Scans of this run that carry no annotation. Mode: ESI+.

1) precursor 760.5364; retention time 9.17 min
M/Z	Relative
184.052	100
760.538	63
757.572	14
758.583	10
349.188	10
185.056	6
367.313	3
689.485	3
507.169	3
337.261	3

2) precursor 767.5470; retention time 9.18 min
M/Z	Relative
184.052	100
767.546	38
765.520	11
625.523	8
507.166	7
321.305	6
511.298	6
626.520	5
231.927	5
729.399	4

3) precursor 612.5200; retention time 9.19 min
M/Z	Relative
612.519	100
297.194	25
84.994	22
610.503	12
195.155	7
298.196	5
177.142	5
295.178	4
333.194	4
239.220	4

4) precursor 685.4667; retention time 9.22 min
M/Z	Relative
685.466	100
369.195	18
429.220	9
625.445	6
370.200	4
430.222	3
626.448	2
387.210	2
297.173	1
169.973	1

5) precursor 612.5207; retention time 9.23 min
M/Z	Relative
612.519	100
297.194	25
84.994	19
195.155	9
610.503	8
257.232	5
298.197	5
177.143	5
239.220	5
295.180	4

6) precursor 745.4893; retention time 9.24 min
M/Z	Relative
745.489	100
184.052	38
497.306	16
489.245	8
685.470	7
498.308	5
686.472	3
687.477	2
490.248	2
185.055	2

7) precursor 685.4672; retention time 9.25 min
M/Z	Relative
685.467	100
369.196	21
429.219	9
625.445	6
370.200	5
387.207	3
626.450	3
430.222	2
329.200	2
213.109	1

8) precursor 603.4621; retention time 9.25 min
M/Z	Relative
329.201	100
279.161	86
297.172	85
197.076	80
213.109	79
311.189	45
195.096	42
169.078	39
171.094	36
253.143	27

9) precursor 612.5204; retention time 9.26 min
M/Z	Relative
612.519	100
297.194	24
84.995	14
355.179	12
195.155	8
298.197	5
177.142	4
610.505	4
257.233	3
356.181	3

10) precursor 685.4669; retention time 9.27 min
M/Z	Relative
685.467	100
369.196	21
429.218	9
625.443	6
370.198	5
626.447	3
387.207	3
430.222	2
329.200	1
213.109	1

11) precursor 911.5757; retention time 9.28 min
M/Z	Relative
911.576	100
659.362	6
660.366	3
655.334	3
518.346	2
104.076	2
749.519	1
656.334	1
685.469	1
314.266	1

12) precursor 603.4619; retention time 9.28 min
M/Z	Relative
329.201	100
197.077	86
297.172	75
279.161	75
213.108	70
195.098	57
311.191	39
253.144	36
171.093	31
169.078	29

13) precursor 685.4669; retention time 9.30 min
M/Z	Relative
685.467	100
369.195	21
429.219	11
625.445	7
370.199	5
387.207	3
626.448	3
430.223	3
329.201	1
213.109	1

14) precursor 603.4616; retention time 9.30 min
M/Z	Relative
329.201	100
213.109	94
197.076	89
279.160	86
297.172	81
195.096	44
169.078	44
311.188	36
347.211	33
253.143	30

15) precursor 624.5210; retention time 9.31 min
M/Z	Relative
622.029	100
540.004	15
624.519	13
477.985	5
558.016	4
393.963	4
475.987	3
455.983	3
541.005	2
413.972	2

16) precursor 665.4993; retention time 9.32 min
M/Z	Relative
665.499	100
558.485	97
147.988	92
540.474	87
329.200	49
559.487	44
297.172	40
213.109	39
538.518	36
541.478	36

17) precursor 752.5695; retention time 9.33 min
M/Z	Relative
280.250	100
257.211	82
554.492	70
572.502	45
274.238	43
275.224	42
555.495	37
376.314	28
394.324	24
281.254	23

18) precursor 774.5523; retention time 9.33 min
M/Z	Relative
774.552	100
184.052	14
612.499	2
346.265	2
771.503	1
494.308	1
613.502	1
185.054	1
772.618	1

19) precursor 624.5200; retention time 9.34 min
M/Z	Relative
622.029	100
540.004	12
624.519	12
477.985	4
558.016	4
475.989	3
455.983	2
393.961	2
207.156	2

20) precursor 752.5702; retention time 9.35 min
M/Z	Relative
280.250	100
257.211	80
554.491	64
274.239	51
572.503	38
275.225	37
376.313	30
555.494	27
281.254	24
179.158	23

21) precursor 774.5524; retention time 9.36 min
M/Z	Relative
774.552	100
184.052	11
612.497	2
346.264	1
185.055	1
613.505	1

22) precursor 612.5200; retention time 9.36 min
M/Z	Relative
612.519	100
297.193	20
84.994	14
195.155	7
177.142	4
298.197	4
239.221	3
144.077	3
609.413	3
356.270	2

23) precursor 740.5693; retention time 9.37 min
M/Z	Relative
184.052	100
260.222	54
243.196	22
737.511	18
560.502	17
738.530	16
300.279	14
278.235	12
396.338	11
740.571	10

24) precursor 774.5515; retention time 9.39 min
M/Z	Relative
184.052	100
774.552	95
185.054	6
387.282	3
772.632	3
772.544	2
163.984	2
497.396	2

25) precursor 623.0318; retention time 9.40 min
M/Z	Relative
623.032	100
540.004	75
477.984	24
558.017	23
369.195	19
455.982	16
393.964	15
475.991	13
413.971	11
415.964	9

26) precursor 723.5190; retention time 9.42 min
M/Z	Relative
723.520	100
721.491	45
467.272	18
184.052	9
469.274	7
468.279	6
465.251	5
720.489	4
141.026	3
497.387	3

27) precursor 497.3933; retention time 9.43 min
M/Z	Relative
497.393	100
253.027	1
184.867	1
495.378	1
365.162	1
309.091	1
181.062	1
309.119	1
310.099	1
121.035	1

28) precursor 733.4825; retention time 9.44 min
M/Z	Relative
339.184	100
733.483	93
340.187	21
184.052	19
417.270	9
467.274	4
341.192	4
321.301	4
361.266	4
295.189	2

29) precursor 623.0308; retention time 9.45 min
M/Z	Relative
623.032	100
540.003	81
558.013	29
477.984	29
369.196	22
475.990	21
455.982	17
393.964	15
331.944	14
415.965	13

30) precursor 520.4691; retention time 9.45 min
M/Z	Relative
309.095	100
253.024	64
365.164	62
500.476	58
407.230	54
518.489	52
517.340	45
517.409	43
517.373	41
280.252	38

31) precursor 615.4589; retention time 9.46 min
M/Z	Relative
359.211	100
615.460	85
612.520	74
613.523	41
299.186	25
360.214	24
297.193	19
84.994	17
613.443	9
195.154	8

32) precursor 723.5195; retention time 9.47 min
M/Z	Relative
723.519	100
721.503	26
467.271	16
184.053	15
465.256	6
466.260	5
311.249	4
720.528	4
468.272	4
469.308	3

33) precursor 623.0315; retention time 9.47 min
M/Z	Relative
623.032	100
540.006	88
558.015	28
477.985	28
369.195	17
475.989	17
393.962	15
413.971	14
455.983	12
415.966	11

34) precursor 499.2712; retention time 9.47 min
M/Z	Relative
497.394	100
499.272	54
181.027	21
123.013	10
497.272	10
181.064	6
199.041	6
496.548	5
497.233	5
284.800	4

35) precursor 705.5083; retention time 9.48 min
M/Z	Relative
703.494	100
705.505	83
451.279	18
449.262	18
184.052	15
702.487	15
452.276	7
632.438	6
702.552	6
377.197	5

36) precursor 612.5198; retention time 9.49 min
M/Z	Relative
612.518	100
297.193	24
84.994	16
359.213	10
195.152	9
355.178	5
339.183	5
609.444	5
239.221	5
298.196	4

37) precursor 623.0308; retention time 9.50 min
M/Z	Relative
623.032	100
540.003	82
369.194	27
477.986	27
558.016	25
393.962	16
475.990	13
455.983	13
413.970	12
415.966	9

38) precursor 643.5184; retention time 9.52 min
M/Z	Relative
500.478	100
518.491	89
262.238	69
501.483	36
519.493	35
280.250	26
520.503	16
355.214	15
263.243	14
583.432	13

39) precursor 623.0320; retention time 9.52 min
M/Z	Relative
623.031	100
540.004	92
369.194	42
558.015	32
477.983	30
393.962	21
475.988	18
455.983	15
351.952	12
413.970	11

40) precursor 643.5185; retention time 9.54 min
M/Z	Relative
500.480	100
518.490	94
262.239	68
501.483	38
519.494	32
280.250	25
263.242	17
520.502	16
641.438	15
502.490	11

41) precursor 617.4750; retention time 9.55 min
M/Z	Relative
617.475	100
557.452	17
540.005	14
614.440	11
361.227	10
615.455	10
558.455	8
301.201	5
477.985	5
558.014	4

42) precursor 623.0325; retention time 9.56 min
M/Z	Relative
623.033	100
540.004	86
369.196	36
477.984	31
558.015	29
475.988	20
455.983	16
393.963	15
415.969	13
413.972	11

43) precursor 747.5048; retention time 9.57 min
M/Z	Relative
747.504	100
184.052	31
497.305	17
491.258	7
498.310	5
313.261	3
185.056	2
492.263	2
499.309	1
745.585	1

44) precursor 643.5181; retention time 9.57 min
M/Z	Relative
500.480	100
518.491	94
262.238	69
501.482	38
519.494	38
280.250	29
520.504	14
641.435	14
263.240	12
502.490	10

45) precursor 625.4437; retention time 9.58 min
M/Z	Relative
622.028	100
369.195	34
623.032	24
625.444	21
540.004	13
370.197	8
477.987	5
558.014	4
393.962	3
475.990	3

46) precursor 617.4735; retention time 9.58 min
M/Z	Relative
617.473	100
540.002	38
615.458	22
557.452	19
361.228	16
558.015	14
477.984	11
614.437	11
475.985	8
393.965	8

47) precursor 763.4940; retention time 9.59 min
M/Z	Relative
184.052	100
763.495	45
353.200	20
321.302	7
185.059	6
761.620	5
433.266	5
625.446	5
707.507	5
760.582	5

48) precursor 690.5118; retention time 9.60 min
M/Z	Relative
690.511	100
438.296	39
626.514	28
374.295	15
439.301	12
627.517	12
687.481	6
375.299	4
688.490	4
376.310	3

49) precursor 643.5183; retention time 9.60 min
M/Z	Relative
500.479	100
518.490	97
262.239	64
501.484	40
519.495	36
280.250	25
520.502	16
263.241	14
502.491	12
641.433	12

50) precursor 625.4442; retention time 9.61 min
M/Z	Relative
622.029	100
369.194	33
623.031	26
540.004	13
370.197	10
625.442	9
477.984	5
558.017	4
475.992	3
455.981	2

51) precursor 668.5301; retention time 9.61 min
M/Z	Relative
352.312	100
416.312	34
147.989	26
665.499	26
353.314	24
540.473	20
558.485	20
108.017	18
559.487	11
355.216	10

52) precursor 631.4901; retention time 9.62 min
M/Z	Relative
631.491	100
629.470	34
325.204	25
571.469	25
572.469	10
373.229	9
628.457	7
326.207	5
327.213	4
237.094	4

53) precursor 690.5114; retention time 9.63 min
M/Z	Relative
690.512	100
687.485	62
438.294	35
626.509	31
688.490	26
451.275	24
449.263	20
374.294	20
627.519	17
439.298	11

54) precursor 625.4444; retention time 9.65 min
M/Z	Relative
622.029	100
369.195	73
625.443	28
623.032	27
370.200	17
540.004	14
477.984	5
475.991	5
558.015	4
351.184	3

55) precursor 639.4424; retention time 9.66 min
M/Z	Relative
500.479	100
639.440	87
518.489	79
262.238	65
353.200	50
280.251	22
354.205	15
637.441	12
367.177	12
501.478	10

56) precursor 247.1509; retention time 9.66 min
M/Z	Relative
124.058	100
148.061	47
165.089	11
135.943	9
107.029	9
126.062	6
194.850	4
204.846	4

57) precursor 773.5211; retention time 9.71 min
M/Z	Relative
773.521	100
184.052	32
497.306	16
517.274	9
355.061	7
385.267	7
498.307	4
359.019	4
299.049	3
371.092	3

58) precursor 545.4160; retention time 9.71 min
M/Z	Relative
545.415	100
485.391	15
543.401	10
543.434	7
486.402	6
287.190	3
153.062	2
147.091	2
543.268	2
289.160	2

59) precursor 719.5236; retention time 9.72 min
M/Z	Relative
717.510	100
719.518	74
184.052	57
465.256	51
571.469	19
466.259	19
449.258	18
716.528	14
451.276	13
569.453	13

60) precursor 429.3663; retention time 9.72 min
M/Z	Relative
165.068	100
427.294	36
205.106	26
191.086	23
163.089	19
177.068	19
137.031	18
149.070	18
429.364	17
166.069	16

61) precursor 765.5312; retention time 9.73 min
M/Z	Relative
765.530	100
353.200	25
763.498	17
184.052	14
705.507	13
433.264	8
509.286	8
706.509	7
354.204	6
449.265	5

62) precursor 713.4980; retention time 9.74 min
M/Z	Relative
713.498	100
369.196	13
429.220	8
184.053	5
653.476	5
370.201	3
711.542	3
710.539	3
349.190	3
387.206	2

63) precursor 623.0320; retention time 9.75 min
M/Z	Relative
623.032	100
540.004	82
558.014	32
477.985	29
475.991	20
393.963	16
455.985	15
413.972	13
369.194	12
541.006	10

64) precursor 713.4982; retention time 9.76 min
M/Z	Relative
713.499	100
369.195	20
429.219	12
653.477	6
370.200	4
387.211	3
711.533	3
654.480	3
184.051	3
349.189	3

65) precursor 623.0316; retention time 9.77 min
M/Z	Relative
623.032	100
540.003	70
477.986	23
558.015	23
393.963	16
475.991	10
415.968	9
455.979	8
413.967	8
369.194	7

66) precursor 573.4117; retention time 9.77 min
M/Z	Relative
573.412	100
571.431	30
277.166	23
323.187	18
555.398	17
317.161	15
299.150	5
278.169	4
556.409	4
324.189	3

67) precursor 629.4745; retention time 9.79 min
M/Z	Relative
629.475	100
373.227	95
374.231	23
627.458	13
371.212	7
626.529	5
375.235	4
627.532	4
219.120	4
626.435	2

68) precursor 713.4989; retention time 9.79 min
M/Z	Relative
713.497	100
369.195	18
429.219	9
711.541	8
653.476	6
370.199	3
654.482	3
387.210	2
184.052	2
349.187	2

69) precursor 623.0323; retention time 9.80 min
M/Z	Relative
623.031	100
540.003	80
477.984	33
558.014	25
475.991	17
393.962	17
455.981	15
415.967	13
413.972	11
367.180	10

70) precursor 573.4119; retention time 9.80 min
M/Z	Relative
571.431	100
573.418	51
570.425	25
315.183	14
317.162	13
277.166	9
316.183	6
556.410	5
137.030	5
555.412	5

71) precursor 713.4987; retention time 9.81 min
M/Z	Relative
713.496	100
711.540	18
369.196	17
429.217	10
653.477	5
184.051	5
370.196	4
654.476	3
349.189	2
165.068	2

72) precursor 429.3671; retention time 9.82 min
M/Z	Relative
165.068	100
429.366	18
191.087	18
205.104	15
177.068	14
149.070	13
163.089	13
166.071	10
219.119	7
233.135	6

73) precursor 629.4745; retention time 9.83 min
M/Z	Relative
629.475	100
627.455	98
626.447	93
371.209	76
373.226	59
626.523	35
627.530	27
374.228	16
372.213	14
327.218	13

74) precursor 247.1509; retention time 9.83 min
M/Z	Relative
124.059	100
148.061	30
125.063	12
107.028	9
165.091	9
135.943	4
189.097	3
228.214	3

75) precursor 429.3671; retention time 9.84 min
M/Z	Relative
165.068	100
177.069	19
205.103	16
191.086	15
163.088	14
149.072	13
429.368	12
166.072	12
175.090	8
219.119	7

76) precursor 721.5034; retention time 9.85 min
M/Z	Relative
571.468	100
721.502	90
465.256	50
572.470	39
569.454	26
719.491	21
466.260	16
570.454	11
315.217	10
463.241	8

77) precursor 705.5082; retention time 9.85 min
M/Z	Relative
705.508	100
451.276	23
449.261	16
452.281	6
450.264	4
703.542	3
184.054	2
642.578	2
137.034	2
321.157	2

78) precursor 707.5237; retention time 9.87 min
M/Z	Relative
707.523	100
705.508	31
451.277	23
452.280	8
449.263	6
450.265	2
453.283	1
633.453	1
377.201	1
605.452	1

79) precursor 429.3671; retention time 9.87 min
M/Z	Relative
165.068	100
163.089	23
205.103	19
429.367	17
177.069	16
191.086	14
166.071	12
149.071	11
219.120	8
175.090	7

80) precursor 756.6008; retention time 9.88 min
M/Z	Relative
276.255	100
558.521	26
277.259	24
300.278	18
576.534	17
259.226	15
396.340	12
559.525	12
184.051	11
294.266	10

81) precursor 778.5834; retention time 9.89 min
M/Z	Relative
778.584	100
707.524	24
708.529	10
184.052	4
709.529	3
451.280	2
385.264	2
775.494	2
776.521	1
776.503	1

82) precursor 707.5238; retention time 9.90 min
M/Z	Relative
707.524	100
705.508	45
451.277	27
452.281	9
449.262	8
633.451	3
377.203	3
450.266	3
453.283	1
605.453	1

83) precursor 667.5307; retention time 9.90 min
M/Z	Relative
137.033	100
411.283	35
177.069	19
189.070	18
175.052	16
203.087	14
271.155	12
109.070	12
325.206	12
412.287	9

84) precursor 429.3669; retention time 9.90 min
M/Z	Relative
165.068	100
163.088	24
177.068	18
429.367	15
191.085	15
219.121	15
149.071	15
205.103	13
166.070	12
137.070	7

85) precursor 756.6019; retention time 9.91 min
M/Z	Relative
276.255	100
184.052	35
558.524	24
277.260	21
753.555	20
576.535	19
300.276	16
259.227	12
396.341	12
738.592	10

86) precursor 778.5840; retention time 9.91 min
M/Z	Relative
778.583	100
707.524	25
775.496	19
184.052	18
776.498	16
708.527	12
381.195	9
709.528	7
385.265	7
321.170	6

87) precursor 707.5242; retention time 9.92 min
M/Z	Relative
707.523	100
705.507	76
451.277	22
449.262	17
452.280	11
633.447	6
450.263	5
377.200	5
605.455	3
165.069	2

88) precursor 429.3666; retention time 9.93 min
M/Z	Relative
165.068	100
177.069	20
191.087	19
163.088	15
166.072	15
205.102	14
219.119	13
149.072	12
429.366	9
137.069	7

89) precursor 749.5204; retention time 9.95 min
M/Z	Relative
749.521	100
497.305	16
493.273	7
498.310	4
184.051	3
313.263	2
494.275	2
499.312	1
309.233	1
475.321	1

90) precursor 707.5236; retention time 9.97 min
M/Z	Relative
707.523	100
705.510	69
452.276	19
451.277	19
449.260	15
704.532	11
704.458	7
633.443	6
607.389	6
321.157	5

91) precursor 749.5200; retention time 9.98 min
M/Z	Relative
749.520	100
497.305	18
493.274	8
498.306	6
184.052	3
313.263	3
239.220	2
494.276	2
581.452	1
747.537	1

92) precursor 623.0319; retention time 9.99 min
M/Z	Relative
623.031	100
540.005	69
477.986	33
558.015	31
393.964	21
475.988	15
455.980	15
413.971	11
369.196	10
415.964	8

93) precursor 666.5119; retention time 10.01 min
M/Z	Relative
666.512	100
611.465	44
355.215	39
438.296	32
602.512	26
603.514	13
374.295	12
439.300	9
147.988	3
375.299	3

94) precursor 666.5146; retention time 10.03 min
M/Z	Relative
666.512	100
611.466	97
355.215	89
438.295	35
602.511	29
603.516	16
374.298	15
612.495	11
439.296	9
147.988	7

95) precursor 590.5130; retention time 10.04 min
M/Z	Relative
280.250	100
274.240	58
257.211	52
554.492	33
145.075	27
275.239	23
95.052	21
159.093	21
587.545	19
173.109	18

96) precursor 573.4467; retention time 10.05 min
M/Z	Relative
573.446	100
571.464	92
280.251	51
257.211	40
274.240	30
554.493	29
95.053	26
105.039	22
570.445	18
275.224	17

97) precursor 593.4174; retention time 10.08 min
M/Z	Relative
337.167	100
338.170	23
593.417	17
339.179	4

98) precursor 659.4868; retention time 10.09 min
M/Z	Relative
659.486	100
599.464	82
657.471	29
657.513	27
600.463	23
539.442	23
403.240	13
343.217	10
601.474	10
656.467	9

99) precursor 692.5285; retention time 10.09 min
M/Z	Relative
692.527	100
438.296	28
628.529	23
374.294	12
629.533	11
439.301	9
690.510	7
689.508	5
434.267	3
277.201	2

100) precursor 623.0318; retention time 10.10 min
M/Z	Relative
367.180	100
623.031	29
540.004	27
368.183	21
558.017	10
477.985	9
475.989	6
455.985	5
393.964	5
262.240	4

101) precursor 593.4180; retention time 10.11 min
M/Z	Relative
337.168	100
338.170	22
593.416	14
339.176	4
341.197	3
591.451	3
147.089	3
591.416	2
591.375	2
303.220	2

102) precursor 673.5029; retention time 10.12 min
M/Z	Relative
613.478	100
357.232	95
673.500	50
614.485	45
352.312	24
358.235	22
671.496	13
416.311	11
611.462	11
615.492	9

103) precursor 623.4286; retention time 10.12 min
M/Z	Relative
367.180	100
540.005	29
368.183	25
477.985	10
558.014	9
369.192	7
475.989	6
393.965	6
415.966	6
413.969	5

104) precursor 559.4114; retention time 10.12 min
M/Z	Relative
559.412	100
557.451	24
307.192	8
133.074	7
159.093	6
301.204	5
556.443	5
105.038	5
131.058	4
147.092	4

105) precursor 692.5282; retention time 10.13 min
M/Z	Relative
692.528	100
628.529	38
438.297	29
690.503	28
689.485	25
629.529	20
374.295	14
559.411	11
439.300	9
626.518	8

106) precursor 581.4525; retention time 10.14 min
M/Z	Relative
581.452	100
579.439	78
578.446	71
325.202	62
326.205	19
323.189	11
327.215	6
578.579	6
579.592	5
159.093	5

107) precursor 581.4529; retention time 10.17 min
M/Z	Relative
325.203	100
581.453	47
326.207	24
579.439	16
307.190	8
578.443	8
327.218	6
323.189	4
147.092	3
578.512	3

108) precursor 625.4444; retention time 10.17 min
M/Z	Relative
369.195	100
622.029	93
625.444	24
370.199	24
623.032	19
540.005	12
623.461	5
367.179	5
477.987	5
475.991	3

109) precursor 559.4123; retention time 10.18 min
M/Z	Relative
557.452	100
559.413	54
301.201	26
307.193	11
187.128	9
159.092	8
147.092	7
145.073	7
181.062	7
538.515	6

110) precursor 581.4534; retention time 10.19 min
M/Z	Relative
325.203	100
581.454	38
326.207	23
307.192	7
579.437	4
327.210	3

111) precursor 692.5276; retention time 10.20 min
M/Z	Relative
692.528	100
438.296	41
628.529	30
374.293	16
689.533	14
690.531	12
629.533	10
439.300	8
449.264	4
375.300	4

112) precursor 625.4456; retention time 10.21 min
M/Z	Relative
622.029	100
623.031	25
369.193	17
540.004	14
558.485	8
367.181	6
477.985	6
625.448	6
623.463	5
558.013	4

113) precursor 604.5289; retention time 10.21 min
M/Z	Relative
601.476	100
602.481	82
267.196	74
159.093	50
227.161	38
211.129	36
171.095	33
285.208	33
147.091	30
345.231	29

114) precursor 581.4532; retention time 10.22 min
M/Z	Relative
325.203	100
581.453	44
326.207	25
579.436	12
307.191	7
323.187	5
327.216	4
119.056	2
175.125	2
133.075	2

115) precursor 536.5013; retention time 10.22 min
M/Z	Relative
262.238	100
263.241	20
280.249	19
250.237	9
281.254	4
256.248	4
518.492	3
94.032	3
133.075	2

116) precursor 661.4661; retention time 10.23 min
M/Z	Relative
661.467	100
225.058	29
658.500	22
601.445	15
659.500	15
489.316	11
549.335	10
602.444	8
207.046	6
226.062	5

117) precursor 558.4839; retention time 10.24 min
M/Z	Relative
558.484	100
555.437	4
303.216	4
301.200	3
556.438	3
303.184	2
299.189	1
123.087	1
301.168	1
327.215	1

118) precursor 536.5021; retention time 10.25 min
M/Z	Relative
262.238	100
263.242	22
280.250	18
250.237	7
281.253	4
256.249	4
518.493	3
94.033	3

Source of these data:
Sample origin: Sarcophyton glaucum
Instrument: maXis
Sample: material: soft coral, dried; extract: dichloromethane-methanol (1:1); method: C18 reverse phase, ESI positive, maXis; setting: marine, 5-30 m depth
Dataset: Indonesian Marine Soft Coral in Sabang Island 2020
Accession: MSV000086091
